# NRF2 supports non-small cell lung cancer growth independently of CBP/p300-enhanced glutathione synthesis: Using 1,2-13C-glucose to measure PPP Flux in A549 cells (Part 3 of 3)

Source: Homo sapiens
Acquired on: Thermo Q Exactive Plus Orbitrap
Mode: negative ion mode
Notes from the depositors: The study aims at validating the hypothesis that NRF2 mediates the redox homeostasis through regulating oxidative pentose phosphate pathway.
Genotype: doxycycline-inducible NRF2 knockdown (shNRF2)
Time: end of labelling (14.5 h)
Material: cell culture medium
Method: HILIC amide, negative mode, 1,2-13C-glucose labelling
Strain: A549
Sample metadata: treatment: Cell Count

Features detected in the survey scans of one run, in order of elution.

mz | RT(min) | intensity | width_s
136.990 | 2.02 | 2.3e5 | 46
369.097 | 2.02 | 8.1e4 | 4
116.923 | 2.03 | 1.3e5 | 3
351.221 | 2.03 | 1.5e5 | 14
85.003 | 2.03 | 1.2e5 | 11
158.988 | 2.03 | 8.6e4 | 17
337.236 | 2.04 | 9.6e4 | 7
116.886 | 2.04 | 1.4e5 | 3
114.933 | 2.06 | 9.6e5 | 4
286.912 | 2.06 | 3.0e5 | 3
241.181 | 2.06 | 8.1e4 | 8
390.848 | 2.06 | 1.8e5 | 12
116.923 | 2.06 | 1.3e5 | 4
116.969 | 2.06 | 1.2e5 | 2
248.841 | 2.06 | 1.3e5 | 2
171.874 | 2.06 | 1.3e5 | 8
116.971 | 2.06 | 1.2e5 | 2
167.877 | 2.07 | 3.5e5 | 39
169.877 | 2.07 | 3.2e5 | 11
216.853 | 2.07 | 3.1e5 | 3
116.933 | 2.07 | 2.7e5 | 6
213.879 | 2.07 | 1.8e5 | 1
95.979 | 2.07 | 1.1e5 | 6
234.958 | 2.07 | 1.0e5 | 1
236.953 | 2.07 | 1.3e6 | 13
114.935 | 2.07 | 5.1e5 | 6
134.888 | 2.07 | 3.1e5 | 2
134.943 | 2.07 | 2.4e5 | 2
136.942 | 2.07 | 8.0e4 | 1
248.847 | 2.08 | 5.1e5 | 5
136.897 | 2.08 | 5.0e5 | 3
215.023 | 2.08 | 3.1e5 | 3
431.229 | 2.08 | 2.5e5 | 3
237.952 | 2.08 | 2.0e5 | 2
96.969 | 2.08 | 2.0e5 | 5
255.822 | 2.08 | 2.0e5 | 1
125.899 | 2.08 | 1.8e5 | 2
243.027 | 2.08 | 1.1e5 | 5
217.020 | 2.08 | 1.1e5 | 3
209.949 | 2.08 | 1.1e6 | 2
134.843 | 2.08 | 6.3e5 | 1
192.911 | 2.08 | 5.6e5 | 3
134.888 | 2.08 | 5.4e5 | 3
119.946 | 2.08 | 5.0e5 | 3
196.903 | 2.08 | 4.6e5 | 2
310.036 | 2.08 | 4.6e5 | 3
231.028 | 2.08 | 3.6e5 | 6
301.052 | 2.08 | 2.5e5 | 10
176.038 | 2.08 | 2.0e5 | 3
136.884 | 2.08 | 1.8e5 | 3
401.078 | 2.08 | 1.7e5 | 3
311.039 | 2.08 | 1.7e5 | 2
170.023 | 2.08 | 1.5e5 | 2
176.961 | 2.08 | 1.4e5 | 4
340.927 | 2.08 | 1.3e5 | 1
197.903 | 2.08 | 1.0e5 | 2
268.094 | 2.08 | 9.9e4 | 7
343.886 | 2.08 | 9.0e4 | 2
266.115 | 2.09 | 1.0e6 | 3
155.910 | 2.09 | 1.0e6 | 3
398.105 | 2.09 | 3.0e5 | 9
342.078 | 2.09 | 2.1e5 | 4
171.888 | 2.09 | 1.4e5 | 7
121.943 | 2.09 | 1.2e5 | 4
303.049 | 2.09 | 1.1e5 | 4
217.853 | 2.09 | 1.1e5 | 3
166.834 | 2.09 | 1.0e5 | 4
151.889 | 2.09 | 8.8e4 | 3
173.967 | 2.09 | 8.4e4 | 3
315.894 | 2.09 | 8.4e4 | 3
208.845 | 2.09 | 8.0e4 | 2
238.913 | 2.09 | 6.0e5 | 3
275.036 | 2.09 | 3.8e5 | 9
213.017 | 2.09 | 2.8e5 | 5
276.978 | 2.09 | 2.8e5 | 2
162.842 | 2.09 | 2.6e5 | 3
170.832 | 2.09 | 2.5e5 | 5
159.905 | 2.09 | 2.1e5 | 3
222.968 | 2.09 | 1.9e5 | 11
156.042 | 2.09 | 1.6e5 | 6
239.913 | 2.09 | 1.4e5 | 2
469.141 | 2.09 | 1.2e5 | 6
206.822 | 2.09 | 1.2e5 | 3
242.176 | 2.09 | 1.1e5 | 4
357.078 | 2.09 | 9.4e4 | 3
278.975 | 2.09 | 9.3e4 | 2
138.889 | 2.10 | 9.9e5 | 9
348.899 | 2.10 | 4.9e5 | 9
99.924 | 2.10 | 3.4e5 | 3
174.963 | 2.10 | 3.1e5 | 3
204.825 | 2.10 | 1.9e5 | 4
168.835 | 2.10 | 1.6e5 | 7
134.883 | 2.10 | 1.5e5 | 3
134.878 | 2.10 | 1.1e5 | 5
262.784 | 2.10 | 9.7e4 | 3
234.931 | 2.10 | 8.6e4 | 1
167.836 | 2.10 | 1.4e6 | 13
160.935 | 2.10 | 1.3e6 | 3
136.898 | 2.10 | 6.5e5 | 6
132.953 | 2.10 | 4.8e5 | 10
134.864 | 2.10 | 4.8e5 | 4
103.972 | 2.10 | 3.9e5 | 3
371.105 | 2.10 | 3.5e5 | 8
136.885 | 2.10 | 2.6e5 | 6
173.828 | 2.10 | 2.2e5 | 4
202.828 | 2.10 | 1.8e5 | 3
199.804 | 2.10 | 1.2e5 | 5
328.062 | 2.10 | 1.1e5 | 3
303.067 | 2.10 | 1.1e5 | 3
562.874 | 2.10 | 1.0e5 | 7
270.797 | 2.10 | 1.0e5 | 3
264.781 | 2.10 | 9.6e4 | 4
323.020 | 2.10 | 9.4e4 | 5
295.085 | 2.10 | 9.1e4 | 10
161.841 | 2.10 | 9.0e4 | 2
273.038 | 2.10 | 8.6e4 | 2
154.998 | 2.10 | 8.4e4 | 1
132.867 | 2.10 | 9.9e5 | 6
134.944 | 2.10 | 8.0e5 | 3
134.888 | 2.10 | 6.6e5 | 4
150.889 | 2.10 | 5.9e5 | 10
134.889 | 2.10 | 5.6e5 | 6
249.100 | 2.10 | 5.0e5 | 3
136.942 | 2.10 | 2.7e5 | 3
136.886 | 2.10 | 2.0e5 | 3
152.886 | 2.10 | 1.8e5 | 4
135.898 | 2.10 | 1.7e5 | 3
197.807 | 2.10 | 1.5e5 | 8
105.969 | 2.10 | 1.2e5 | 4
233.024 | 2.10 | 1.1e5 | 6
284.775 | 2.10 | 1.0e5 | 5
130.888 | 2.11 | 6.2e5 | 8
321.024 | 2.11 | 2.3e5 | 3
560.876 | 2.11 | 2.1e5 | 6
302.065 | 2.11 | 8.1e4 | 3
192.958 | 2.11 | 3.3e5 | 9
152.883 | 2.11 | 1.7e5 | 3
273.057 | 2.11 | 1.4e5 | 5
442.142 | 2.11 | 1.0e5 | 8
112.895 | 2.11 | 9.6e4 | 6
314.995 | 2.11 | 8.3e4 | 15
178.843 | 2.12 | 7.3e5 | 8
116.971 | 2.12 | 3.3e5 | 3
78.950 | 2.12 | 2.0e5 | 7
369.870 | 2.12 | 1.3e5 | 3
187.097 | 2.12 | 8.9e4 | 6
128.891 | 2.12 | 6.9e5 | 8
137.035 | 2.12 | 6.6e5 | 7
248.984 | 2.12 | 5.9e5 | 19
367.873 | 2.12 | 3.5e5 | 7
124.990 | 2.12 | 2.5e5 | 6
364.889 | 2.12 | 2.2e5 | 3
273.883 | 2.12 | 2.1e5 | 2
213.879 | 2.12 | 1.7e5 | 5
157.862 | 2.12 | 1.4e5 | 6
350.860 | 2.12 | 1.2e5 | 2
381.841 | 2.12 | 9.2e4 | 4
323.961 | 2.12 | 8.5e4 | 8
134.896 | 2.13 | 1.2e6 | 2
286.912 | 2.13 | 1.2e6 | 5
346.872 | 2.13 | 7.8e5 | 7
288.909 | 2.13 | 5.7e5 | 5
287.911 | 2.13 | 2.2e5 | 3
336.899 | 2.13 | 1.8e5 | 4
170.910 | 2.13 | 1.6e5 | 8
129.892 | 2.13 | 1.6e5 | 5
160.841 | 2.13 | 1.3e5 | 5
366.886 | 2.13 | 9.9e4 | 4
310.902 | 2.13 | 8.0e4 | 4
248.846 | 2.13 | 4.8e5 | 4
162.838 | 2.13 | 1.2e5 | 6
233.924 | 2.13 | 9.7e4 | 3
135.843 | 2.13 | 8.4e4 | 8
232.925 | 2.14 | 6.1e5 | 5
60.019 | 2.14 | 2.3e5 | 3
125.899 | 2.14 | 1.8e5 | 5
93.045 | 2.14 | 9.9e4 | 5
386.945 | 2.14 | 8.3e4 | 3
134.843 | 2.14 | 5.6e5 | 2
178.839 | 2.14 | 4.4e5 | 7
471.943 | 2.14 | 3.5e5 | 8
211.931 | 2.14 | 3.2e5 | 4
99.924 | 2.14 | 2.9e5 | 2
248.990 | 2.14 | 2.5e5 | 9
289.908 | 2.14 | 1.1e5 | 4
348.870 | 2.14 | 5.6e5 | 7
123.901 | 2.14 | 5.2e5 | 6
116.971 | 2.14 | 3.1e5 | 2
212.928 | 2.14 | 2.6e5 | 4
137.939 | 2.14 | 2.1e5 | 7
174.933 | 2.14 | 1.3e5 | 3
137.898 | 2.14 | 9.6e4 | 7
100.932 | 2.15 | 7.6e5 | 5
172.957 | 2.15 | 4.8e5 | 5
258.921 | 2.15 | 3.1e5 | 3
268.901 | 2.15 | 1.7e5 | 4
311.912 | 2.15 | 1.6e5 | 4
182.836 | 2.15 | 1.1e5 | 4
175.001 | 2.15 | 3.6e5 | 11
168.913 | 2.15 | 2.8e5 | 7
